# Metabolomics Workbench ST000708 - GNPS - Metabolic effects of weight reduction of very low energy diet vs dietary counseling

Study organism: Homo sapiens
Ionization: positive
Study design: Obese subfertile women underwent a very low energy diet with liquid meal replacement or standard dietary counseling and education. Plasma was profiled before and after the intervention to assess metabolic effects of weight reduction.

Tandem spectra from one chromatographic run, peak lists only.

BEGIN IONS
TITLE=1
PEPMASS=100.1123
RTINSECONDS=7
55.057 998
58.066 426
59.059 38
83.084 890
100.109 999
END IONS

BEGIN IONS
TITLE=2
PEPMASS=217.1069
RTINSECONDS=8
54.991 36
55.002 55
71.950 125
98.976 999
155.073 122
157.017 523
157.973 31
173.081 129
182.075 33
200.098 70
217.110 779
END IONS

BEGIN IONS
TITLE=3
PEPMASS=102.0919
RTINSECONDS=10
60.045 999
60.080 70
102.088 729
END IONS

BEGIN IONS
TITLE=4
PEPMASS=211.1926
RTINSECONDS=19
84.044 40
88.110 999
109.055 47
127.040 43
127.050 72
127.085 40
165.056 33
169.094 161
193.081 99
211.195 32
END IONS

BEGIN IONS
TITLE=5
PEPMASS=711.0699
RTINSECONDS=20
177.043 136
179.039 92
230.046 76
232.042 77
283.049 302
285.046 368
287.043 95
336.052 549
338.050 999
340.047 390
389.057 199
391.053 550
393.049 260
442.058 183
444.056 703
446.052 497
495.065 101
497.059 581
499.056 600
550.060 92
552.062 158
603.064 92
605.063 223
658.066 140
711.069 342
END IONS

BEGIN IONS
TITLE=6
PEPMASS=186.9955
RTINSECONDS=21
104.993 999
112.895 145
186.995 447
END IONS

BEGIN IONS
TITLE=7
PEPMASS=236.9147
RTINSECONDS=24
136.934 525
138.932 999
END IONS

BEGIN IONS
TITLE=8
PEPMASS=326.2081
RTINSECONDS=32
57.039 12
59.055 66
84.079 7
88.112 48
102.093 24
117.093 17
119.087 17
147.078 19
165.087 20
225.162 47
265.985 13
281.172 39
291.200 40
309.142 21
309.198 55
309.231 225
309.262 41
326.209 999
END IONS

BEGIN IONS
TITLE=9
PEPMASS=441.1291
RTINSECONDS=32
150.067 25
165.083 62
283.052 23
396.967 18
441.133 999
END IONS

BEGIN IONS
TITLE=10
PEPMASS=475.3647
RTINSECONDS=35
88.114 59
100.112 63
302.193 24
363.170 45
376.258 664
415.291 27
475.365 999
END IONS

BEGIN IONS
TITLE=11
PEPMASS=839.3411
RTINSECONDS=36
425.135 299
453.167 999
463.363 149
464.367 160
839.340 186
END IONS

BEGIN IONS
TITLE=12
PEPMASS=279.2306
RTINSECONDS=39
81.072 43
95.085 34
98.976 999
149.023 729
158.996 246
159.032 959
173.050 57
177.043 31
191.147 34
201.045 361
205.084 56
219.017 36
219.054 108
219.090 230
279.231 237
END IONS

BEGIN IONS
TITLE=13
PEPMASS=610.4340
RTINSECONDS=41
221.085 31
235.180 999
267.001 48
355.069 161
400.989 42
550.315 37
577.126 50
610.433 231
END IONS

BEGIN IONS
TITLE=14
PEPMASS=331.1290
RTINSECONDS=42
83.048 26
91.056 110
92.056 72
98.985 380
112.897 70
149.024 114
150.027 56
174.986 37
175.016 390
176.990 92
177.008 12
181.070 13
207.042 81
211.102 14
213.085 68
225.057 84
231.073 28
251.035 45
252.989 57
252.996 137
253.004 30
254.982 45
254.993 22
269.031 46
275.077 16
287.057 103
314.144 133
331.132 999
END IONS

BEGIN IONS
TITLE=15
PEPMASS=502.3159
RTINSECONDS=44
88.079 16
88.113 297
179.143 13
225.178 11
240.985 11
245.223 26
263.237 15
277.219 16
279.227 57
281.253 81
308.216 12
317.262 18
357.316 13
382.998 14
405.968 19
413.323 14
413.349 24
415.219 35
431.350 30
449.367 37
467.367 106
467.385 32
485.389 139
502.311 999
END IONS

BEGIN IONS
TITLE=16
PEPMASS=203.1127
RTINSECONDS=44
82.998 999
100.976 32
101.008 687
101.952 42
102.090 149
111.008 67
125.054 62
129.071 38
143.019 184
143.034 34
143.055 759
144.060 31
161.062 40
161.090 42
185.081 69
203.116 442
END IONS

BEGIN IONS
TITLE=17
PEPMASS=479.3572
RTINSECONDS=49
88.112 128
265.146 8
308.223 38
347.013 39
358.953 20
358.983 15
359.182 25
392.258 51
398.309 21
401.149 5
402.242 21
417.304 11
419.115 35
419.211 74
419.272 5
443.186 5
443.309 11
443.347 16
461.124 17
462.167 17
462.212 84
462.319 17
479.359 999
END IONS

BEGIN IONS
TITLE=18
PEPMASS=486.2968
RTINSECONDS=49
83.086 43
88.113 36
100.113 93
100.122 35
275.069 18
317.243 39
331.124 20
331.133 33
331.141 77
387.192 76
387.203 122
405.349 11
415.330 11
415.378 22
433.347 46
433.371 103
451.347 70
451.368 12
468.355 83
469.215 12
469.341 36
469.385 91
469.399 24
486.301 999
END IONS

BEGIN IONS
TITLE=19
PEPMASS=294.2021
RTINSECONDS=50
95.051 43
105.066 33
111.052 34
130.979 49
131.946 31
133.102 57
137.059 106
146.073 33
151.110 41
157.050 43
161.093 417
165.055 130
173.999 37
175.114 62
179.103 63
203.104 279
210.084 35
210.119 37
221.116 999
234.017 31
234.051 31
252.127 75
259.115 46
277.179 264
277.207 54
294.200 275
END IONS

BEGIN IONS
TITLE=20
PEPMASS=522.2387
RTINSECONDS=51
260.990 41
337.019 105
393.083 388
449.147 999
505.218 87
522.239 152
END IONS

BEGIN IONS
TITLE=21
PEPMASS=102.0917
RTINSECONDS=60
60.047 999
60.083 87
102.093 696
END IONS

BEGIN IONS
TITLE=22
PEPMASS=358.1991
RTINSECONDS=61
91.052 34
149.020 36
152.063 57
165.069 45
166.075 34
205.086 43
256.963 224
313.141 122
341.093 999
358.201 247
END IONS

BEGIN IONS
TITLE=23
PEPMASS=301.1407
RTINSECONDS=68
132.938 34
141.070 17
180.980 272
181.012 20
188.994 108
189.028 20
240.983 23
240.991 56
241.011 15
241.033 15
245.080 30
283.158 90
284.296 16
301.143 999
END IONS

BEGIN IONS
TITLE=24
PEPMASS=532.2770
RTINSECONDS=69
104.107 46
277.215 11
293.191 14
403.239 18
435.376 8
452.396 8
473.208 198
476.245 10
515.335 18
515.358 46
515.393 13
532.280 999
END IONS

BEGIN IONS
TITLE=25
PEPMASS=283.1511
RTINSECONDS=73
96.949 438
102.967 839
109.095 44
114.961 999
121.105 61
140.041 132
147.133 101
162.980 36
162.990 107
163.035 213
171.023 540
198.119 157
223.079 125
223.121 374
227.084 251
241.123 194
241.989 87
265.228 136
283.153 882
END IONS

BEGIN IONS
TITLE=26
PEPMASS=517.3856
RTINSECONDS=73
104.110 60
183.116 41
312.285 90
457.277 66
458.232 999
458.276 66
463.377 88
499.379 297
500.421 92
517.381 422
END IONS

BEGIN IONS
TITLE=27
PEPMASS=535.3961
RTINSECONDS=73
219.127 14
219.145 11
339.249 268
363.155 9
421.325 24
453.363 20
476.213 21
482.372 10
499.392 48
500.374 42
517.393 32
518.361 11
518.387 11
518.410 41
535.396 999
END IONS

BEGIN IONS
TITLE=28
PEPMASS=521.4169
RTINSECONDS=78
86.098 46
104.107 191
105.111 48
124.999 63
184.073 999
185.076 289
338.278 35
503.331 510
519.689 35
END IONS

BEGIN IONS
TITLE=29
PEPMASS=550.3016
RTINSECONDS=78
104.106 197
119.084 308
184.072 118
221.087 55
265.108 67
295.096 43
361.274 59
361.282 39
399.184 37
491.274 999
507.224 84
507.243 42
507.257 46
515.367 56
515.433 70
533.226 248
533.255 553
533.285 129
END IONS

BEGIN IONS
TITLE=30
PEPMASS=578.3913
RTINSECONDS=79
184.072 119
502.334 48
520.339 999
578.393 236
END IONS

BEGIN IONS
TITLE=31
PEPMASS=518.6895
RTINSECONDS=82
86.098 41
146.981 194
239.235 51
257.248 47
313.277 307
319.192 54
455.181 148
455.197 57
456.195 45
456.316 31
459.251 999
460.165 31
460.260 49
474.203 60
483.377 30
488.259 40
497.271 33
501.384 41
501.422 57
516.681 73
END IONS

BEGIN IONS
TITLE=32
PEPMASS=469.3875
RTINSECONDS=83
103.037 23
109.104 23
123.119 34
133.099 27
247.165 24
263.238 37
291.231 144
309.241 39
317.279 29
331.333 28
335.287 25
349.169 206
349.353 98
367.356 91
397.349 110
405.377 50
409.174 25
409.232 27
415.359 622
433.370 752
451.378 113
469.389 999
END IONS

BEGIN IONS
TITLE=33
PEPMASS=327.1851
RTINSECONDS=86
80.976 36
98.984 727
152.063 75
174.991 394
215.024 74
228.090 42
233.034 59
250.999 494
267.161 999
285.163 30
327.182 168
END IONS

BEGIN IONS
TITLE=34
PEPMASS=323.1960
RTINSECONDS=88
98.980 339
104.991 393
139.007 301
159.071 537
169.097 332
180.063 457
203.093 243
262.978 552
262.992 690
281.156 999
282.126 143
282.143 858
END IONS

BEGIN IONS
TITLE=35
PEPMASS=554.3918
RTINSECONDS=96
104.107 34
184.072 117
478.328 69
496.339 999
554.393 113
END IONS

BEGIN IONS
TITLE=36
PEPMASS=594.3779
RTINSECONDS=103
104.107 47
162.944 24
184.073 261
236.981 9
419.186 42
431.189 41
475.217 36
478.263 78
534.290 112
534.340 10
535.233 9
535.280 79
558.447 8
559.460 10
576.469 15
594.369 999
END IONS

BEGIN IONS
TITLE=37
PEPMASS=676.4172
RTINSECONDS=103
184.073 161
513.181 55
557.172 29
616.172 883
616.291 173
676.419 999
END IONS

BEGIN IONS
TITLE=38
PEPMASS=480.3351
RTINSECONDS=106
308.293 75
339.290 999
419.256 40
462.299 277
END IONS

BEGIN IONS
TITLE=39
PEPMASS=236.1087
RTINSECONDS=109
57.039 42
57.072 47
113.060 93
117.064 40
159.064 999
179.108 100
180.113 134
194.125 52
236.108 519
END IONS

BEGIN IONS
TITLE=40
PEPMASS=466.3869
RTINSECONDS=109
109.104 86
133.104 32
145.101 50
159.119 64
189.172 38
223.167 34
247.248 58
269.232 30
279.228 76
319.258 37
371.302 35
385.349 45
389.339 291
395.315 36
402.091 55
403.357 999
405.382 37
413.338 595
431.319 55
431.354 727
449.261 49
449.363 610
END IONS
